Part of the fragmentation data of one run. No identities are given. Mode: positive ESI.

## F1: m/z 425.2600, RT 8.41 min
Very strong: 215.090. Weak: 343.135 / 274.109 / 217.111 / 217.102 / 139.927.

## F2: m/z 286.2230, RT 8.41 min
Very strong: 213.129 / 171.081. Medium: 268.316 / 257.219 / 228.178 / 228.001 / 227.156 / 227.137 / 186.135 / 161.137 / 161.129 / 157.097 / 145.072 / 132.100 / 119.082 / 119.019 / 69.072. Weak: 278.178 / 270.149 / 245.114 / 244.154 / 215.168 / 209.156 / 201.126 / 194.109 / 193.089 / 187.133 / 166.048 / 159.037 / 150.092 / 145.106 / 143.043 / 138.102 / 133.066 / 131.087 / 130.071.

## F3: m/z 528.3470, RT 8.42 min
Very strong: 510.371 / 447.146 / 328.194 / 180.073. Strong: 512.306 / 511.312 / 510.353 / 494.293 / 456.314 / 430.138 / 428.299 / 421.201 / 418.744 / 411.253 / 386.230 / 366.204 / 365.109 / 318.212 / 310.194 / 310.173 / 307.166 / 305.155 / 245.227 / 239.007 / 232.099 / 228.090 / 222.146 / 210.097 / 209.127 / 207.124 / 207.069 / 199.067 / 149.029 / 142.122 / 139.080 / 125.002.

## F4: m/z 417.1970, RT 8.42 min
Very strong: 341.188 / 291.136. Strong: 373.242 / 373.214 / 334.861 / 305.203 / 292.849 / 242.094 / 207.111 / 165.092 / 135.090 / 119.092. Medium: 385.316 / 385.206 / 359.212 / 357.270 / 334.831 / 329.232 / 317.140 / 313.074 / 292.176 / 292.145 / 285.218 / 280.169 / 277.139 / 270.162 / 265.114 / 263.142 / 259.178 / 245.122 / 223.196 / 144.086 / 139.079 / 135.124 / 130.052 / 123.082.

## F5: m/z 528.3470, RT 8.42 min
Very strong: 446.290 / 349.306 / 282.772 / 269.822. Strong: 510.378 / 500.315 / 492.276 / 487.337 / 462.234 / 446.331 / 440.118 / 439.249 / 438.174 / 411.099 / 399.224 / 395.297 / 380.108 / 370.124 / 367.276 / 365.158 / 330.194 / 320.737 / 318.113 / 310.178 / 305.229 / 246.115 / 243.172 / 215.098 / 204.106 / 204.092 / 197.171 / 197.012 / 182.099 / 159.123 / 154.125 / 136.119.

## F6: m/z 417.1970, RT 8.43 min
Very strong: 334.845 / 291.133. Strong: 399.336 / 377.166 / 376.208 / 371.246 / 359.225 / 359.215 / 358.261 / 354.187 / 353.181 / 335.822 / 331.197 / 319.166 / 315.172 / 291.840 / 290.148 / 278.086 / 263.126 / 259.142 / 255.185 / 234.118 / 228.182 / 227.194 / 207.117 / 190.086 / 187.002 / 167.111 / 163.075 / 149.017 / 143.089 / 136.075 / 127.114 / 123.115 / 119.091 / 109.103.

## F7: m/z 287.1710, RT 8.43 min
Very strong: 213.128. Strong: 171.082. Medium: 227.150 / 227.138 / 214.143 / 214.134 / 167.090. Weak: 287.169 / 269.192 / 260.135 / 247.149 / 246.185 / 241.107 / 228.146 / 214.161 / 203.164 / 200.147 / 190.122 / 185.138 / 181.098 / 179.086 / 174.970 / 173.080 / 172.086 / 161.123 / 158.103 / 157.108 / 147.089 / 141.102 / 134.101 / 131.091 / 129.073 / 129.040 / 123.107 / 123.050 / 103.056.

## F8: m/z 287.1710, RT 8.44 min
Very strong: 213.130. Strong: 171.082. Medium: 228.148 / 227.152 / 191.109 / 185.137. Weak: 273.158 / 270.146 / 246.196 / 246.086 / 229.176 / 227.134 / 226.142 / 225.165 / 218.198 / 218.103 / 214.138 / 213.104 / 209.133 / 205.140 / 201.174 / 183.015 / 177.156 / 175.926 / 155.087 / 152.074 / 149.099 / 147.090 / 145.109 / 131.087 / 123.082 / 121.085 / 115.056 / 97.102 / 95.063 / 81.071.

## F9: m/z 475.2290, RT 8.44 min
Very strong: 377.098 / 291.163 / 283.168. Strong: 435.274 / 434.248 / 427.244 / 394.133 / 394.111 / 394.049 / 389.145 / 387.266 / 377.116 / 372.114 / 353.093 / 319.240 / 309.207 / 309.090 / 292.158 / 220.152 / 185.138 / 142.135 / 137.100 / 135.085 / 115.047. Medium: 442.185 / 414.226 / 373.177 / 372.967 / 370.225 / 363.266 / 352.126 / 346.774 / 335.155 / 329.162 / 326.189 / 239.139.

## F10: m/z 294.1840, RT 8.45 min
Very strong: 227.109. Strong: 226.102 / 198.106 / 193.125 / 133.103. Medium: 280.166 / 279.197 / 278.183 / 277.234 / 265.127 / 254.183 / 252.115 / 248.239 / 238.101 / 237.094 / 231.208 / 213.117 / 211.078 / 202.085 / 183.080 / 171.120 / 163.119 / 161.099 / 147.117 / 146.055 / 145.101 / 140.122 / 137.137 / 131.089 / 121.108 / 119.093 / 119.085 / 113.147 / 111.046 / 105.071 / 81.068.

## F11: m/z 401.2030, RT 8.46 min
Very strong: 383.221 / 361.219 / 234.121. Strong: 384.260 / 383.237 / 383.194 / 366.217 / 361.234 / 361.164 / 338.196 / 330.094 / 283.119 / 274.200 / 263.133 / 254.165 / 247.182 / 238.103 / 223.132 / 213.173 / 207.098 / 203.103 / 201.081 / 192.146 / 192.020 / 190.128 / 159.079 / 159.014 / 158.100 / 153.010 / 144.995 / 139.004 / 127.001 / 125.100 / 123.115 / 121.070 / 107.085.

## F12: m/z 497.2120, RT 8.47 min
Very strong: 210.088. Medium: 211.098 / 123.046 / 110.034. Weak: 479.738 / 423.193 / 397.187 / 365.103 / 312.150 / 311.145 / 311.132 / 309.129 / 281.144 / 281.135 / 223.105 / 222.209 / 211.090 / 209.079 / 157.106 / 124.043 / 123.038 / 111.036.

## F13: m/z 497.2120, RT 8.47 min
Very strong: 210.090. Strong: 210.082. Medium: 311.152 / 309.136 / 281.137 / 123.042 / 110.035. Weak: 412.294 / 397.188 / 397.173 / 381.190 / 368.223 / 335.786 / 327.274 / 312.163 / 311.139 / 309.121 / 282.149 / 280.188 / 223.099 / 223.092 / 211.095 / 207.061 / 182.160 / 179.156 / 159.123.

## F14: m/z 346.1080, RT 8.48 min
Very strong: 247.109. Strong: 329.185. Weak: 311.161 / 232.116 / 165.038 / 165.026 / 139.047 / 138.065 / 129.072 / 100.118.

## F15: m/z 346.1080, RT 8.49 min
Very strong: 247.106. Strong: 329.191. Medium: 165.029. Weak: 329.132 / 319.233 / 306.214 / 302.221 / 299.105 / 265.158 / 263.194 / 256.177 / 248.209 / 232.992 / 228.152 / 223.030 / 213.110 / 210.146 / 196.086 / 191.111 / 183.085 / 178.091 / 176.107 / 171.112 / 169.038 / 166.056 / 148.101 / 145.104 / 145.065 / 143.019 / 135.079 / 132.089 / 129.066 / 115.038 / 113.061 / 107.041 / 105.068.

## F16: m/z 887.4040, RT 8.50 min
Very strong: 887.404. Strong: 599.264. Medium: 600.265. Weak: 843.493 / 768.297 / 622.276 / 617.967 / 601.262 / 550.193 / 419.044 / 311.131 / 207.073 / 133.100.

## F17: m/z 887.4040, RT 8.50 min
Very strong: 887.401. Strong: 599.256. Medium: 599.282. Weak: 869.597 / 853.507 / 836.459 / 833.433 / 832.055 / 820.766 / 811.360 / 806.281 / 799.408 / 797.307 / 767.423 / 766.750 / 717.279 / 687.305 / 649.236 / 638.240 / 632.561 / 622.202 / 601.253 / 600.298 / 600.262 / 591.306 / 576.175 / 570.353 / 554.199 / 545.354 / 465.239 / 417.205 / 396.222 / 315.158 / 311.149 / 311.122 / 288.172.

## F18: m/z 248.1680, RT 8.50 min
Very strong: 105.071. Strong: 175.115. Medium: 234.139 / 230.170 / 220.059 / 207.033 / 206.161 / 206.105 / 203.187 / 203.105 / 192.124 / 181.071 / 164.104 / 163.049 / 149.093 / 147.121 / 145.100 / 133.099 / 132.082 / 131.082 / 126.086 / 124.079 / 122.108 / 122.096 / 120.959 / 119.084 / 119.079 / 117.067 / 107.087 / 103.057 / 91.064 / 91.057 / 81.070. Weak: 147.110 / 121.064 / 119.090.

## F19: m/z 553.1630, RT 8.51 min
Very strong: 412.173. Strong: 165.008. Medium: 492.291 / 471.752 / 464.339 / 435.233 / 430.887 / 430.199 / 427.149 / 420.308 / 413.182 / 412.152 / 411.152 / 390.108 / 385.269 / 381.232 / 364.214 / 364.009 / 340.184 / 327.151 / 324.695 / 321.183 / 321.145 / 310.206 / 305.837 / 285.095 / 279.149 / 268.079 / 263.120 / 242.190 / 215.141 / 202.083 / 166.092 / 164.009 / 162.046 / 149.144.

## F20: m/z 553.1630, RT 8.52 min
Very strong: 411.156 / 165.020. Strong: 535.397 / 517.335 / 512.284 / 323.291 / 193.114 / 181.104. Medium: 535.352 / 531.753 / 513.328 / 509.208 / 495.236 / 495.152 / 494.375 / 430.202 / 425.150 / 417.247 / 417.200 / 413.129 / 412.145 / 385.254 / 363.252 / 310.722 / 295.174 / 231.112 / 230.170 / 214.108 / 209.123 / 209.111 / 207.067 / 197.095 / 185.014 / 141.062 / 102.067 / 89.059.

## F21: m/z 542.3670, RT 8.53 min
Very strong: 101.061. Medium: 382.313 / 360.221 / 355.277 / 347.141 / 299.261 / 275.152 / 269.086 / 159.104 / 148.111 / 117.093 / 101.055. Weak: 542.374 / 525.343 / 525.252 / 524.443 / 524.423 / 514.257 / 505.310 / 474.114 / 443.812 / 441.135 / 438.265 / 436.245 / 313.225 / 309.238 / 276.270 / 271.124 / 266.214 / 245.064 / 217.121 / 198.103 / 180.067 / 171.101 / 157.131 / 102.063.

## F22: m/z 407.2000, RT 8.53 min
Very strong: 194.120 / 194.110. Strong: 379.199 / 195.125 / 147.115 / 145.102 / 119.089. Medium: 389.275 / 366.990 / 352.990 / 340.244 / 337.303 / 297.158 / 284.865 / 283.133 / 266.148 / 263.203 / 262.197 / 253.055 / 245.181 / 243.175 / 238.153 / 237.137 / 232.224 / 227.060 / 215.188 / 201.165 / 191.038 / 173.128 / 167.115 / 143.089 / 125.136 / 121.113 / 107.073 / 94.068 / 92.066.

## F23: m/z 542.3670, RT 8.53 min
Very strong: 101.063. Medium: 502.236 / 101.055. Weak: 525.226 / 524.272 / 502.302 / 501.222 / 482.395 / 482.304 / 465.293 / 460.248 / 460.152 / 443.218 / 438.684 / 420.287 / 415.219 / 399.188 / 383.138 / 367.185 / 344.166 / 323.262 / 300.120 / 276.212 / 276.201 / 259.098 / 257.126 / 229.049 / 219.141 / 181.092 / 175.139 / 161.139 / 159.099 / 150.069 / 117.091 / 113.063 / 102.062.

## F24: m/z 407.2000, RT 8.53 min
Very strong: 272.852 / 201.170 / 187.151 / 149.101. Strong: 307.218 / 297.272 / 293.157 / 282.194 / 215.185 / 213.171 / 201.179 / 200.074 / 194.117 / 194.108 / 189.160 / 174.144 / 173.075 / 172.126 / 159.122 / 135.113 / 133.102 / 121.102 / 94.061 / 81.071. Medium: 377.256 / 371.241 / 241.127 / 240.141 / 239.126 / 237.075 / 222.152 / 221.113 / 137.139 / 133.114 / 79.061 / 69.069.

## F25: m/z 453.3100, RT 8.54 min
Very strong: 203.181 / 201.164 / 189.163. Strong: 407.344 / 187.156 / 175.148 / 161.132 / 159.120 / 147.117 / 135.122 / 131.087. Medium: 408.360 / 408.333 / 407.329 / 311.137 / 258.201 / 243.217 / 217.170 / 215.178 / 213.165 / 205.158 / 204.192 / 203.151 / 199.144 / 191.185 / 187.144 / 179.142 / 177.163 / 149.135 / 145.101 / 133.100 / 121.102 / 119.084 / 107.089 / 93.077 / 93.069.

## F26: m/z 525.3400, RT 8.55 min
Very strong: 101.063. Strong: 101.056. Medium: 525.342 / 379.151 / 313.218. Weak: 508.325 / 485.374 / 485.319 / 484.316 / 465.346 / 465.257 / 463.332 / 463.313 / 451.198 / 443.210 / 440.271 / 438.311 / 425.330 / 403.210 / 393.165 / 387.872 / 383.305 / 347.227 / 342.295 / 318.175 / 311.673 / 274.948 / 261.040 / 256.173 / 206.118 / 203.021 / 181.088 / 172.075 / 159.102 / 143.076 / 137.097.

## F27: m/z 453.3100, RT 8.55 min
Very strong: 203.179. Strong: 407.334 / 201.163 / 189.165 / 187.142 / 149.135. Medium: 436.337 / 423.329 / 297.274 / 245.153 / 219.177 / 217.192 / 217.161 / 215.180 / 205.167 / 205.156 / 204.185 / 201.171 / 191.181 / 176.152 / 175.149 / 173.133 / 161.134 / 147.122 / 147.115 / 145.109 / 145.103 / 135.117 / 133.101 / 131.090 / 123.117 / 121.102 / 119.084 / 109.101 / 107.085 / 105.070.

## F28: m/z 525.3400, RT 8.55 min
Very strong: 101.061. Medium: 525.343 / 285.170. Weak: 507.272 / 502.423 / 490.249 / 489.003 / 485.320 / 484.282 / 465.226 / 448.331 / 447.201 / 425.163 / 415.280 / 409.275 / 381.148 / 372.884 / 371.177 / 354.772 / 352.197 / 333.903 / 327.202 / 315.199 / 306.800 / 301.142 / 289.203 / 286.072 / 259.015 / 252.073 / 235.181 / 224.231 / 215.148 / 201.134 / 193.196 / 159.100 / 159.083.

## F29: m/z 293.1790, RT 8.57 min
Very strong: 276.104 / 276.095 / 149.139 / 121.102 / 99.041 / 93.072 / 91.055. Strong: 278.191 / 278.079 / 276.235 / 276.129 / 266.008 / 264.190 / 264.091 / 250.153 / 249.133 / 219.123 / 212.057 / 181.097 / 179.038 / 174.139 / 173.135 / 166.935 / 159.115 / 148.115 / 145.098 / 137.078 / 133.110 / 133.042 / 123.058. Medium: 276.184 / 205.101 / 194.099 / 160.126 / 149.017 / 92.059.

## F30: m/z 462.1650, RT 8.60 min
Very strong: 339.122. Strong: 410.230 / 381.165 / 339.110 / 336.083 / 299.199 / 249.076. Medium: 448.150 / 447.157 / 446.302 / 436.806 / 427.282 / 421.010 / 417.262 / 416.182 / 402.225 / 401.296 / 381.293 / 367.115 / 359.259 / 343.130 / 339.189 / 338.119 / 319.255 / 304.351 / 303.196 / 282.282 / 282.165 / 271.120 / 265.053 / 238.224 / 235.101 / 182.114 / 178.174 / 149.026 / 107.041.

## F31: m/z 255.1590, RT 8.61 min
Very strong: 200.110 / 185.116 / 171.109. Strong: 227.141 / 214.128 / 214.118 / 186.135 / 185.124 / 184.109 / 170.109 / 135.128 / 109.101 / 95.085. Medium: 241.159 / 238.160 / 238.151 / 228.087 / 225.143 / 220.125 / 200.118 / 199.140 / 198.129 / 198.097 / 185.089 / 184.125 / 170.097 / 157.095 / 149.076 / 135.115 / 121.100 / 105.074 / 101.084 / 93.070 / 81.071 / 81.064 / 51.027.

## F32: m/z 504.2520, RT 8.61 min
Very strong: 363.185 / 303.162. Strong: 363.174 / 331.157. Medium: 446.325 / 427.223 / 395.206 / 383.163 / 382.145 / 376.182 / 367.222 / 364.186 / 345.167 / 341.121 / 337.113 / 336.181 / 335.183 / 331.175 / 330.114 / 317.188 / 304.163 / 271.149 / 271.134 / 246.113 / 225.125 / 131.093 / 105.071. Weak: 462.205 / 406.219 / 344.158 / 340.117 / 332.159 / 243.136 / 134.096 / 105.076 / 82.064.

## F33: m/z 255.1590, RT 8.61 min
Very strong: 185.121. Strong: 200.110. Medium: 214.127 / 214.114 / 186.091 / 184.106 / 171.104 / 170.108 / 135.118 / 97.071. Weak: 241.182 / 240.061 / 238.157 / 237.052 / 228.117 / 226.071 / 225.133 / 214.219 / 214.164 / 213.152 / 212.114 / 205.201 / 200.100 / 186.124 / 184.116 / 178.079 / 170.096 / 153.076 / 149.139 / 149.097 / 132.895 / 118.083 / 109.099 / 95.087 / 93.079 / 72.055.

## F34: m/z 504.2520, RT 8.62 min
Very strong: 303.161. Strong: 364.192 / 363.180. Medium: 504.255 / 426.212 / 379.242 / 367.209 / 364.183 / 337.118 / 335.193 / 335.182 / 331.150 / 304.184 / 275.163 / 273.132 / 269.161 / 105.073. Weak: 495.324 / 487.276 / 486.341 / 463.291 / 427.233 / 422.253 / 422.116 / 382.145 / 381.281 / 371.093 / 363.199 / 346.169 / 345.165 / 304.216 / 225.124 / 220.974 / 201.172 / 105.064 / 89.064.

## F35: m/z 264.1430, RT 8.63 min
Very strong: 208.115. Strong: 221.128 / 221.114. Medium: 250.156 / 249.159 / 249.150 / 249.064 / 248.140 / 237.997 / 237.167 / 235.138 / 235.128 / 234.125 / 223.102 / 222.130 / 209.120 / 149.026 / 139.039 / 116.942. Weak: 254.973 / 232.174 / 223.136 / 205.072 / 187.112 / 149.038 / 149.022 / 147.117 / 136.037 / 123.073 / 120.022 / 119.087 / 112.999 / 105.079 / 97.055 / 96.996 / 83.086.

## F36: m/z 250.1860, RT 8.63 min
Very strong: 220.114. Strong: 235.132 / 220.125 / 220.107 / 209.122 / 135.122 / 135.115 / 131.084 / 121.103. Medium: 236.141 / 233.160 / 222.128 / 221.130 / 218.180 / 207.106 / 191.175 / 190.928 / 181.101 / 180.137 / 158.083 / 154.122 / 151.051 / 149.144 / 147.123 / 135.080 / 126.097 / 123.120 / 123.110 / 119.088 / 112.079 / 110.104 / 109.102 / 108.051 / 107.085 / 105.067 / 72.046.

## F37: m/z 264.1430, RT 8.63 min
Very strong: 208.115. Strong: 235.132 / 234.131 / 222.127. Medium: 249.153 / 249.142 / 249.066 / 236.130 / 221.126 / 221.118 / 209.117. Weak: 262.084 / 248.144 / 247.191 / 245.045 / 220.105 / 209.110 / 207.107 / 207.032 / 205.117 / 195.086 / 191.153 / 184.098 / 177.071 / 175.059 / 173.140 / 163.153 / 149.046 / 149.027 / 135.117 / 122.098 / 119.086 / 117.085 / 93.070 / 83.087 / 67.060.

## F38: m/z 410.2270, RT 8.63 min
Very strong: 276.124. Strong: 370.172 / 367.313 / 343.137 / 305.924 / 285.162 / 276.178 / 229.166 / 228.046 / 217.155 / 189.164 / 182.125 / 135.045 / 105.078 / 95.093 / 95.089. Medium: 393.325 / 328.260 / 321.238 / 307.160 / 297.170 / 287.274 / 277.134 / 254.140 / 233.131 / 231.037 / 230.108 / 228.173 / 226.131 / 224.160 / 182.047 / 173.992 / 149.136 / 145.016 / 122.089 / 117.093.

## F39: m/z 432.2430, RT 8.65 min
Very strong: 432.239 / 414.348 / 98.986. Strong: 392.254 / 391.217 / 379.349 / 373.257 / 357.712 / 346.146 / 306.135 / 169.107 / 99.993. Medium: 415.291 / 415.265 / 405.038 / 403.893 / 393.137 / 388.215 / 386.261 / 375.121 / 351.119 / 350.075 / 346.793 / 324.182 / 313.250 / 307.151 / 298.173 / 292.165 / 267.015 / 237.000 / 217.093 / 210.946 / 183.102 / 164.094 / 148.047 / 98.992.

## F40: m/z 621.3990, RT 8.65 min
Very strong: 581.296 / 581.192 / 580.294 / 540.115 / 442.332 / 442.316 / 343.133 / 245.223 / 207.057. Strong: 603.203 / 599.275 / 586.247 / 566.322 / 537.259 / 536.137 / 521.282 / 517.706 / 507.360 / 473.275 / 467.109 / 466.198 / 455.214 / 430.134 / 410.325 / 302.169 / 261.139 / 232.142 / 217.079 / 188.096 / 182.121 / 128.075.

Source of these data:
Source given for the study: cover crops
Preparation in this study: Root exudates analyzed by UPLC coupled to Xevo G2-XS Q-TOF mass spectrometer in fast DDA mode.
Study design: Root exudates of about 19 cover crop species were profiled by untapped LC-MS/MS in data-dependent acquisition mode. Each species has about three replicates, alongside pooled QC and blank samples. The design supports comparing exudate profiles between species.
This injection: material: root exudate
Title: CoverCrop RootExudates LCMS/MS DDA
